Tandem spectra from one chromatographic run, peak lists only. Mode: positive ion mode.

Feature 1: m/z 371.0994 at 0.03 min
{91.0574, 16}
{266.9977, 4}
{268.9781, 7}
{281.0500, 3}
{285.0092, 100}
{299.0609, 5}
{339.0387, 3}
{355.0697, 37}

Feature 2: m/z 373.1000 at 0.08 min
{91.0573, 25}
{111.0441, 11}
{123.9404, 10}
{130.0695, 4}
{169.0872, 3}
{180.8724, 3}
{187.0963, 19}
{189.9028, 3}
{195.9057, 3}
{264.8474, 3}
{270.9756, 7}
{272.1184, 4}
{283.2636, 14}
{285.0089, 26}
{286.0095, 21}
{287.0064, 100}
{341.0359, 4}
{357.0667, 55}

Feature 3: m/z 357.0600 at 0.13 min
{114.8800, 8}
{133.0506, 7}
{180.9130, 35}
{221.0281, 8}
{227.1770, 6}
{243.0322, 10}
{245.1623, 16}
{254.2426, 5}
{257.0371, 6}
{262.9370, 14}
{264.1992, 5}
{265.1898, 6}
{267.0634, 36}
{267.9825, 24}
{268.9694, 100}
{270.0318, 7}
{271.0182, 9}
{273.1929, 5}
{281.2862, 15}
{284.9769, 12}
{286.0537, 6}
{286.9472, 15}
{295.1921, 10}
{297.1027, 29}
{298.9344, 12}
{313.1346, 5}
{315.0955, 9}
{315.9276, 23}
{321.1355, 7}
{325.2733, 6}
{329.1065, 5}
{333.8781, 7}
{338.9916, 84}
{340.0906, 16}
{341.0606, 16}
{348.3880, 7}

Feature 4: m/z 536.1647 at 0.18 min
{149.0446, 44}
{167.0551, 15}
{221.0841, 9}
{223.0633, 9}
{225.0425, 3}
{239.0946, 6}
{281.0507, 60}
{283.0301, 2}
{299.0612, 100}
{326.9650, 3}
{341.0169, 7}
{344.9759, 25}
{359.0279, 14}
{415.0356, 34}

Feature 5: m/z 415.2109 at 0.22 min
{91.0286, 4}
{119.0273, 100}
{126.9811, 7}
{132.9921, 5}
{227.1052, 2}
{247.0741, 3}
{259.0537, 2}
{277.1064, 7}
{279.0963, 4}
{295.0918, 26}
{300.9891, 3}
{302.0889, 2}
{397.2929, 11}
{406.3215, 2}

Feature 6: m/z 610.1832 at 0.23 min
{91.0574, 4}
{149.0445, 13}
{167.0552, 5}
{221.0839, 25}
{225.0420, 3}
{239.0945, 15}
{268.9773, 2}
{281.0506, 11}
{285.0089, 36}
{299.0610, 19}
{344.9753, 6}
{355.0691, 100}
{400.9833, 8}
{415.0352, 9}
{418.9944, 7}

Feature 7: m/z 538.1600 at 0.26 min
{104.1069, 4}
{149.0447, 67}
{150.0435, 11}
{151.0415, 20}
{167.0554, 23}
{168.0536, 4}
{169.0512, 4}
{184.0730, 40}
{221.0849, 14}
{222.0844, 3}
{223.0670, 11}
{224.0620, 5}
{225.0566, 6}
{239.0936, 8}
{241.0918, 6}
{281.0506, 49}
{282.0515, 25}
{283.0480, 62}
{299.0613, 87}
{300.0622, 43}
{301.0585, 100}
{343.0156, 9}
{344.9769, 11}
{345.9762, 15}
{346.9734, 33}
{359.0281, 7}
{360.0290, 7}
{361.0266, 25}
{399.1611, 3}
{415.0377, 10}
{416.0354, 12}
{417.0337, 61}
{460.9505, 8}
{520.0218, 4}
{521.9190, 12}
{522.9157, 11}

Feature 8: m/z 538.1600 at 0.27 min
{184.0298, 5}
{281.0542, 8}
{282.0116, 5}
{282.9781, 12}
{397.2071, 3}
{504.1841, 2}
{505.1222, 36}
{519.3267, 4}
{520.3615, 19}
{521.1597, 100}
{528.7944, 3}
{529.9772, 2}

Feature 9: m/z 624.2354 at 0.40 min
{97.9848, 4}
{133.0759, 4}
{149.0447, 32}
{159.1144, 4}
{167.0548, 17}
{197.1237, 5}
{209.0773, 6}
{221.0839, 100}
{225.0425, 81}
{227.0204, 7}
{227.1253, 5}
{239.0947, 53}
{245.1291, 5}
{246.2136, 5}
{251.9469, 4}
{281.0503, 10}
{291.1186, 5}
{295.1035, 28}
{299.0611, 38}
{323.6584, 4}
{369.1227, 9}
{370.3945, 5}
{419.6728, 4}
{436.2285, 12}
{437.2140, 14}
{586.2216, 5}
{621.7341, 5}

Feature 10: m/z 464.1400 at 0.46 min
{98.8625, 22}
{105.0021, 22}
{114.0910, 52}
{170.8789, 25}
{182.1238, 30}
{404.2067, 44}
{404.9389, 77}
{419.2580, 34}
{445.2119, 62}
{445.2582, 40}
{446.2525, 100}
{446.2949, 27}
{464.1360, 32}

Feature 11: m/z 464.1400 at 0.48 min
{349.2924, 3}
{350.2557, 3}
{364.1152, 5}
{366.3116, 3}
{379.1830, 3}
{401.2105, 4}
{402.1490, 3}
{403.2119, 3}
{404.1537, 7}
{405.0978, 3}
{407.1931, 4}
{410.2953, 3}
{414.4881, 3}
{415.3013, 3}
{416.0421, 3}
{418.3074, 6}
{419.2033, 4}
{420.1566, 9}
{421.2618, 6}
{427.4218, 3}
{428.2881, 13}
{429.2789, 30}
{432.8111, 5}
{434.0684, 4}
{435.0043, 5}
{436.0934, 8}
{442.0201, 6}
{442.9450, 3}
{445.3631, 21}
{446.2444, 100}
{447.1872, 34}
{452.9340, 17}
{453.9614, 3}
{454.9441, 23}
{455.7894, 13}
{458.3104, 12}

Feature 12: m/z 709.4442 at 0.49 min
{93.9804, 6}
{101.0585, 6}
{102.0680, 8}
{107.1382, 6}
{109.1195, 5}
{117.0904, 7}
{124.0799, 7}
{133.0857, 100}
{177.1120, 21}
{179.9292, 6}
{303.1237, 6}
{339.2158, 6}
{355.9955, 6}
{372.9171, 6}
{427.3109, 6}
{446.9145, 6}
{476.5281, 7}
{543.1617, 6}
{691.3530, 13}

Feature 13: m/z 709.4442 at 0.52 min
{397.3190, 4}
{411.3116, 4}
{523.7048, 4}
{567.1658, 5}
{580.3050, 4}
{590.3589, 5}
{594.6683, 4}
{611.3936, 5}
{618.4523, 4}
{638.7222, 9}
{647.2661, 10}
{649.2793, 23}
{652.3688, 5}
{654.2377, 5}
{656.5699, 6}
{663.1095, 7}
{664.5709, 4}
{665.4456, 21}
{668.2864, 6}
{673.3969, 13}
{674.4153, 15}
{678.7020, 8}
{681.3769, 7}
{682.7536, 6}
{686.8102, 4}
{687.5576, 5}
{688.9442, 9}
{690.1666, 8}
{691.4006, 100}
{692.3610, 36}
{693.7803, 4}
{695.5416, 5}
{696.7169, 6}
{698.0367, 51}
{700.3717, 21}
{700.9858, 16}

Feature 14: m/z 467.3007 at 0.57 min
{243.0678, 3}
{335.2243, 3}
{337.2002, 3}
{339.2470, 4}
{347.1964, 2}
{349.2563, 2}
{367.1986, 4}
{369.1920, 3}
{377.2028, 5}
{385.2036, 2}
{387.2299, 3}
{389.2666, 3}
{391.2071, 3}
{392.1190, 2}
{393.1833, 4}
{395.1847, 4}
{403.2760, 2}
{405.2600, 8}
{407.1873, 8}
{409.2291, 4}
{411.1456, 4}
{421.2252, 7}
{423.1990, 10}
{424.2286, 3}
{425.1130, 3}
{431.1683, 13}
{432.2446, 5}
{437.0697, 3}
{439.1912, 7}
{444.7320, 5}
{446.0188, 2}
{449.2135, 100}
{450.2043, 28}
{452.3685, 3}
{455.8860, 3}
{459.3722, 21}

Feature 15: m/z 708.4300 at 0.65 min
{183.9956, 4}
{422.3536, 4}
{451.1775, 5}
{467.3051, 5}
{509.4048, 5}
{515.4367, 5}
{520.3995, 6}
{523.4223, 25}
{528.4005, 5}
{551.9418, 9}
{567.5087, 5}
{597.4088, 5}
{608.4329, 5}
{622.1316, 4}
{628.1420, 6}
{636.4631, 4}
{637.3808, 5}
{642.5249, 4}
{646.4636, 5}
{647.5093, 5}
{655.5768, 6}
{662.7479, 6}
{664.2608, 20}
{672.4361, 16}
{673.4001, 21}
{676.9417, 5}
{678.8099, 5}
{679.5750, 5}
{680.6121, 5}
{682.2031, 6}
{685.9153, 6}
{690.4479, 100}
{691.4696, 51}
{692.2997, 10}
{696.7891, 14}
{699.5502, 14}

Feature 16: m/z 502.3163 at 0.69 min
{211.0602, 4}
{281.0294, 4}
{327.2322, 4}
{341.2536, 3}
{351.7912, 3}
{361.2391, 66}
{374.2893, 4}
{396.9587, 8}
{409.2404, 3}
{413.2230, 3}
{415.1669, 26}
{430.7614, 5}
{431.3700, 4}
{439.3135, 4}
{440.3671, 4}
{441.3070, 7}
{442.2923, 8}
{457.2422, 5}
{458.2126, 12}
{459.2838, 9}
{460.2778, 5}
{461.0074, 5}
{466.1773, 14}
{467.2484, 14}
{471.0113, 4}
{472.6819, 5}
{473.6543, 4}
{479.2568, 4}
{480.1443, 4}
{481.0557, 4}
{484.2137, 82}
{485.3037, 100}
{490.7645, 7}
{493.1081, 21}
{493.9135, 20}
{496.0332, 10}

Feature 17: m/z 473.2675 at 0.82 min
{206.9296, 12}
{263.1824, 7}
{273.1750, 5}
{287.1220, 6}
{297.2714, 5}
{349.2856, 6}
{354.2186, 5}
{357.3579, 6}
{361.2560, 6}
{375.2937, 7}
{385.2437, 8}
{399.2904, 5}
{401.3374, 6}
{411.4871, 10}
{413.1087, 46}
{414.1826, 5}
{416.2744, 5}
{417.2401, 13}
{427.3350, 10}
{429.2280, 22}
{431.1233, 27}
{434.2902, 9}
{436.0930, 8}
{437.2828, 12}
{438.3270, 12}
{440.7859, 8}
{441.7814, 5}
{442.7811, 8}
{450.5324, 10}
{451.3741, 10}
{454.3055, 10}
{455.2010, 100}
{456.2710, 49}
{458.1898, 8}
{464.3524, 32}
{465.2596, 11}

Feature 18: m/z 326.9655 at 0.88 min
{95.0855, 3}
{98.9842, 72}
{109.1010, 3}
{133.0863, 2}
{153.0695, 3}
{171.0813, 1}
{174.9921, 18}
{229.1010, 2}
{233.0365, 7}
{239.8124, 6}
{241.8120, 3}
{285.0103, 3}
{308.0585, 3}
{308.2728, 2}
{309.0663, 2}
{311.9397, 3}
{326.9612, 100}

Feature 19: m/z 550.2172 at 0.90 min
{132.1138, 15}
{132.9907, 15}
{149.0451, 34}
{184.0685, 17}
{187.1388, 17}
{220.1002, 18}
{221.0840, 100}
{225.0425, 56}
{239.0948, 41}
{281.0516, 32}
{299.0589, 24}
{299.8429, 19}
{382.2911, 17}
{444.1523, 17}

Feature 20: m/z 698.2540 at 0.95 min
{206.9838, 24}
{221.0442, 88}
{221.9357, 3}
{225.0062, 3}
{239.0907, 4}
{281.0247, 12}
{295.0595, 85}
{295.9720, 4}
{311.2921, 3}
{313.0593, 3}
{341.2823, 3}
{355.1330, 3}
{369.0805, 100}
{369.8896, 3}
{429.0135, 3}
{443.0736, 27}
{499.1823, 2}
{511.4817, 3}
{517.1486, 16}
{583.5580, 3}
{591.2819, 3}
{599.7092, 5}
{600.4773, 11}
{608.3412, 3}
{609.2161, 3}
{621.6440, 3}
{654.3623, 4}
{658.0263, 2}
{662.5507, 5}
{663.5181, 7}
{667.8589, 3}
{670.6054, 3}
{678.0092, 3}
{680.2456, 49}
{681.2383, 86}
{689.7098, 8}

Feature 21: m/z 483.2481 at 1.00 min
{125.1145, 3}
{171.1737, 6}
{199.1190, 4}
{213.1551, 4}
{227.0888, 18}
{239.1814, 2}
{281.2142, 3}
{284.2534, 2}
{295.1773, 4}
{323.2516, 3}
{383.4087, 4}
{385.2939, 4}
{409.2218, 2}
{413.4003, 3}
{415.2076, 43}
{421.0815, 4}
{423.3262, 10}
{427.2502, 3}
{437.3508, 3}
{439.1635, 8}
{440.7344, 3}
{441.3837, 4}
{442.6815, 3}
{447.1051, 11}
{452.0576, 3}
{453.2378, 2}
{455.3334, 3}
{461.6689, 2}
{465.1127, 100}
{466.3239, 28}
{468.4009, 2}
{474.1378, 9}

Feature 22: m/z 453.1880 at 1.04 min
{210.1311, 7}
{243.1604, 3}
{279.2336, 5}
{281.2870, 3}
{303.2407, 2}
{314.2120, 2}
{324.2989, 3}
{341.3244, 6}
{350.3691, 3}
{352.2406, 4}
{355.4202, 5}
{367.2818, 4}
{375.2856, 5}
{390.2497, 3}
{392.2087, 3}
{393.2609, 11}
{394.3391, 3}
{395.2112, 3}
{397.2609, 5}
{399.2276, 3}
{407.3221, 8}
{408.4206, 7}
{409.3120, 12}
{410.2977, 3}
{411.1997, 10}
{417.3360, 8}
{418.2449, 3}
{425.2597, 6}
{428.9111, 3}
{431.1274, 8}
{434.3702, 20}
{435.3017, 100}
{436.3517, 35}
{437.4009, 5}
{444.3790, 14}
{445.3156, 3}

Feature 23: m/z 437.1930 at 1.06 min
{177.0626, 6}
{211.1338, 5}
{212.8253, 8}
{237.2385, 6}
{253.9249, 6}
{267.3176, 8}
{307.0816, 5}
{312.3677, 5}
{319.2273, 4}
{322.8795, 54}
{323.9422, 8}
{324.9019, 81}
{325.9960, 5}
{326.9761, 16}
{337.1009, 6}
{338.2177, 5}
{339.2560, 8}
{349.3377, 6}
{363.0093, 11}
{365.2953, 6}
{375.2967, 5}
{377.1222, 12}
{381.1666, 12}
{390.2697, 4}
{391.2603, 9}
{393.1281, 24}
{394.4269, 5}
{396.1066, 6}
{401.0523, 13}
{402.3256, 11}
{409.3865, 12}
{417.0427, 5}
{418.3014, 15}
{419.2571, 100}
{420.2665, 45}
{428.0279, 37}

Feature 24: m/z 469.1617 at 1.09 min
{138.9636, 4}
{157.0983, 6}
{185.0408, 7}
{198.9619, 4}
{213.0700, 17}
{227.1042, 6}
{235.0496, 6}
{243.2220, 4}
{259.0317, 4}
{267.1630, 4}
{317.2193, 5}
{319.1133, 4}
{341.1754, 6}
{356.1674, 4}
{357.2949, 7}
{368.1904, 4}
{379.3366, 8}
{381.3907, 4}
{383.2442, 5}
{397.2010, 5}
{407.3094, 12}
{408.2930, 4}
{409.3245, 12}
{423.2381, 7}
{425.2490, 15}
{432.0166, 9}
{433.3749, 14}
{434.2344, 5}
{437.0804, 7}
{440.8440, 6}
{450.4179, 14}
{451.2635, 100}
{452.3677, 46}
{457.6743, 11}
{460.2899, 24}
{461.1465, 10}

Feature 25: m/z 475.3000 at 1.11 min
{363.1885, 10}
{415.2917, 3}
{416.3178, 14}
{419.2221, 100}
{457.2516, 11}
{458.2355, 5}
{465.9693, 5}

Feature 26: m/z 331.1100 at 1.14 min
{108.0020, 48}
{175.1322, 5}
{176.8969, 10}
{185.1005, 6}
{203.0533, 9}
{215.1569, 4}
{217.1277, 3}
{218.9579, 5}
{231.1718, 4}
{242.0500, 2}
{252.9136, 100}
{254.0470, 5}
{254.9814, 39}
{261.2324, 4}
{268.1891, 4}
{269.2463, 4}
{270.1891, 5}
{271.2392, 8}
{273.0980, 4}
{274.1151, 3}
{275.2127, 3}
{283.3023, 3}
{285.2000, 6}
{286.2563, 4}
{287.1444, 7}
{289.0261, 3}
{295.2145, 9}
{296.2082, 3}
{297.1282, 4}
{299.1797, 3}
{300.9201, 4}
{303.2849, 4}
{312.2601, 29}
{313.1503, 92}
{314.0522, 13}
{317.3229, 4}

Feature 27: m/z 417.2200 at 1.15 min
{119.0854, 100}
{120.0889, 65}
{121.0922, 18}
{179.9320, 3}
{212.9942, 3}
{237.1132, 4}
{297.0198, 3}
{319.0040, 4}
{344.7372, 3}
{346.9740, 10}
{389.4353, 3}
{417.2237, 24}

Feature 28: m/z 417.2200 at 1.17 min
{91.0687, 3}
{119.0294, 39}
{120.0385, 29}
{121.0031, 9}
{127.0413, 4}
{134.0511, 6}
{191.2459, 3}
{221.1586, 3}
{247.0588, 3}
{279.2545, 5}
{281.1335, 4}
{283.1797, 4}
{288.3161, 5}
{289.1533, 3}
{296.1517, 6}
{297.0724, 21}
{298.1883, 3}
{305.3046, 3}
{315.1405, 4}
{328.9850, 7}
{330.6739, 6}
{335.3591, 7}
{343.2004, 4}
{357.0610, 12}
{371.2253, 5}
{373.1909, 10}
{374.0564, 3}
{375.0600, 5}
{381.2302, 13}
{382.2653, 4}
{389.1355, 4}
{399.1749, 100}
{400.1517, 21}
{400.9732, 24}
{401.8094, 3}
{408.2685, 20}

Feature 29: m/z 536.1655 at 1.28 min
{149.0446, 42}
{167.0545, 13}
{223.0628, 12}
{223.7514, 5}
{227.1083, 5}
{247.2096, 6}
{281.0507, 57}
{299.0613, 100}
{311.7526, 6}
{331.2729, 6}
{344.9748, 20}
{359.0262, 14}
{367.8541, 7}
{415.0357, 31}

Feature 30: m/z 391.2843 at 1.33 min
{113.0479, 38}
{148.9524, 95}
{166.9718, 21}
{195.0809, 4}
{247.0344, 3}
{260.2830, 6}
{261.0583, 35}
{278.1414, 3}
{279.0864, 100}
{331.1134, 3}
{355.2487, 4}
{363.2924, 2}
{368.7973, 2}
{373.1581, 26}
{374.1603, 9}

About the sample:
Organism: Homo sapiens
Mass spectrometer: LTQ Orbitrap Velos
Preparation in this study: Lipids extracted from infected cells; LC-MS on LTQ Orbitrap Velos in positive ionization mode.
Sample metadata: material: cells; method: lipidomics, positive ionization, LTQ Orbitrap Velos; dose: MOI 5; time: 60 h post-infection; strain: 2B4; treatment: mock infection
Data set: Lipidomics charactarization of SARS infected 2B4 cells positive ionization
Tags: proteomics
